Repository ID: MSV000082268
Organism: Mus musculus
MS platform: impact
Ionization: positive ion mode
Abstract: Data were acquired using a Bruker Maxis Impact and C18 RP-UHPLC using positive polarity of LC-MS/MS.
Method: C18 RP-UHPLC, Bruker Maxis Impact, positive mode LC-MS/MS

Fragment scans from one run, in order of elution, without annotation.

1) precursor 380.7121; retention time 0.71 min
136.0595 16
162.0751 24
188.0540 16
192.0484 16
206.0643 11
234.0595 16
252.0701 100

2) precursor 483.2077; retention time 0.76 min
91.0522 5
102.0529 7
110.0679 6
136.0735 100
137.0769 12
140.0700 10
141.0604 5
147.0994 6
158.0800 10
159.0728 13
168.0585 6
185.0891 14
199.0708 6
203.0994 53
204.1001 6
217.0831 5
231.0952 36
236.0864 6
247.1066 9
253.1167 27
255.1249 5
265.1163 10

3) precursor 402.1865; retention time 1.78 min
83.0596 5
86.0956 22
110.0689 100
119.0481 10
123.0433 7
136.0732 45
137.0772 5
147.0431 6
150.0633 7
165.0497 13
167.0906 19
178.0538 9
182.0808 8
183.1027 6
195.0851 27
196.0865 10
224.1128 14
233.1288 5
234.0961 24
247.1096 5
252.1081 69
253.1125 5
260.1157 7
281.1299 16
293.1108 7
309.1289 24
337.1998 8
352.1711 18
380.1633 15
394.2229 6
395.1655 5

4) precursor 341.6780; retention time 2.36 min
86.0958 14
93.0443 4
102.0592 5
110.0699 100
111.0732 10
112.0867 4
122.0690 8
136.0724 5
138.0615 5
141.0629 5
141.1015 5
147.1105 6
156.0738 5
159.0741 7
207.0859 14
212.0898 6
221.1022 9
235.0795 5
249.1013 5
252.1065 10
253.0916 8
261.0938 5
267.1059 12
270.1159 5
288.1065 11
306.1189 21
324.1290 27

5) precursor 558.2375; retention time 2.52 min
70.0648 11
110.0692 15
126.0523 4
187.1051 100
188.1091 10
189.0847 18
217.0793 26
249.0966 5
253.0907 20
267.1066 8
316.1524 5
336.1309 9
354.1397 9
364.1208 6
382.1347 15
481.2060 4
483.1795 5
485.1845 4
554.2611 8

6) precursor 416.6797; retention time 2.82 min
84.0793 5
91.0525 8
104.0517 6
119.0466 17
120.0784 36
129.0994 8
130.0837 11
136.0733 100
137.0759 9
147.0413 4
147.1105 13
159.0883 6
181.0572 5
203.1150 8
207.1109 4
217.0790 19
233.0897 5
245.0739 19
249.1219 7
251.1169 5
278.1511 11
279.0936 5

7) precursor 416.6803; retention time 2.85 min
86.0960 8
91.0522 12
102.0530 4
104.0512 6
110.0701 4
119.0480 14
120.0787 49
121.0805 5
129.0997 12
130.0870 9
136.0736 100
137.0764 13
143.1184 4
147.0436 4
147.1104 12
157.0918 5
187.1052 4
197.1248 5
201.1204 6
217.0795 20
245.0717 11
278.1495 7

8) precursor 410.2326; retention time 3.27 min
84.0433 7
86.0946 34
87.1011 4
102.0515 8
110.0690 4
120.0790 100
121.0788 7
129.1030 8
141.0968 8
159.0892 4
166.0844 26
173.1298 5
186.0882 19
197.1250 6
215.1370 19
231.1106 30
243.1335 5
249.1230 19
250.1234 4
259.1037 4
277.1169 12
278.1224 7
280.1705 6

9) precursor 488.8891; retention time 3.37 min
70.0647 6
110.0691 100
111.0703 6
120.0785 47
136.0732 75
137.0761 11
159.0828 5
162.1000 9
166.0585 13
174.0929 8
179.0895 6
192.0990 15
193.0965 5
195.0855 12
197.1003 9
201.1219 6
207.1232 17
212.1140 6
225.0965 9
229.1522 11
235.1153 34
236.1188 6
237.1208 50
238.1244 9
257.1390 16
263.1031 7
263.1338 8
282.1171 6
283.1415 7
285.1323 15
371.1635 7
382.1511 6
382.1866 8
400.1620 16
458.1978 5
478.7145 8

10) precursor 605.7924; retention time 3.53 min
86.0956 9
120.0782 95
121.0810 13
127.0837 15
132.0990 14
136.0733 8
159.0766 9
184.1045 8
186.0872 10
199.1035 10
212.1018 26
215.1371 11
216.0988 8
219.1477 19
229.1177 9
229.1523 100
230.0747 29
230.1116 13
230.1534 19
231.1096 12
235.1065 27
237.1199 18
247.1416 18
249.1187 18
277.1142 14
283.1360 13
299.1329 14
301.1107 10
328.1559 9
359.1645 8
398.1670 37
412.2158 10
510.3299 10
545.2344 11
551.3285 19
559.2900 8

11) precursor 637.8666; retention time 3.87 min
86.0950 10
136.0734 15
171.1453 8
175.1167 7
199.1408 8
199.1789 47
200.1823 5
213.1592 8
227.1738 50
228.1738 7
229.1521 6
230.1133 6
256.1444 5
326.2429 21
327.2458 8
344.1829 12
362.2025 6
385.1889 5
387.1955 6
462.2672 5
500.2125 6
506.2308 7
518.2211 6
519.2240 6
520.2695 8
522.2440 14
524.2411 10
536.2336 93
537.2381 100
538.2341 42
539.2367 10
540.2333 11
541.2305 5
542.2514 23
543.2544 6
555.2548 7

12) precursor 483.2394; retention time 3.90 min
84.0797 12
120.0786 100
126.0174 10
129.0986 22
132.0788 7
159.0883 48
160.0943 4
170.0579 7
197.1047 4
199.1490 5
208.0589 6
213.1580 6
217.0938 5
227.1745 8
229.1549 6
246.1768 7
263.1031 5
274.1042 8
298.1560 9
299.1501 4
305.2076 9
320.1225 5
337.2509 8
462.2693 12
463.2702 5

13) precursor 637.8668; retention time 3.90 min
147.9978 4
159.0882 6
186.1216 7
199.1400 5
199.1794 7
201.1207 5
215.1326 7
227.1702 11
272.1725 5
337.2519 8
395.2533 6
462.2639 10
484.2394 4
485.2542 5
500.2172 7
501.2120 6
502.2595 17
504.2275 5
506.2332 7
507.2336 5
518.2277 5
519.2493 4
520.2708 17
521.2718 8
522.2484 13
524.2424 10
536.2363 100
537.2383 87
538.2404 28
539.2322 8
540.2332 13
542.2515 64
543.2488 15
554.2593 5
555.2514 5
560.2623 5

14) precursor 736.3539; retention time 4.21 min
70.0642 6
86.0935 5
110.0708 7
159.0884 6
185.0907 5
213.0852 5
263.1367 100
264.1408 16
265.1491 5
270.1061 18
324.1427 7
378.1611 6
400.1616 24
401.1632 13
435.1902 5
439.1764 5
532.2400 31
533.2458 14
558.2452 10
559.2477 5
586.2386 12
587.2362 6
603.2685 14
622.0219 6
645.3356 6
714.3035 27
715.3073 6

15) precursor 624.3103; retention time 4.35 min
477.9885 4
540.0057 11
558.0165 4
622.0291 100

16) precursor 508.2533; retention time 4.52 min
199.0200 6
329.1695 100
330.1738 32
331.1781 6
505.2049 51
506.2078 29

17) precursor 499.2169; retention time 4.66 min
165.0884 100
166.0918 11
167.0680 15

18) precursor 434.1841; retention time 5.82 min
107.0849 38
119.0833 100
135.0771 81
303.1160 27
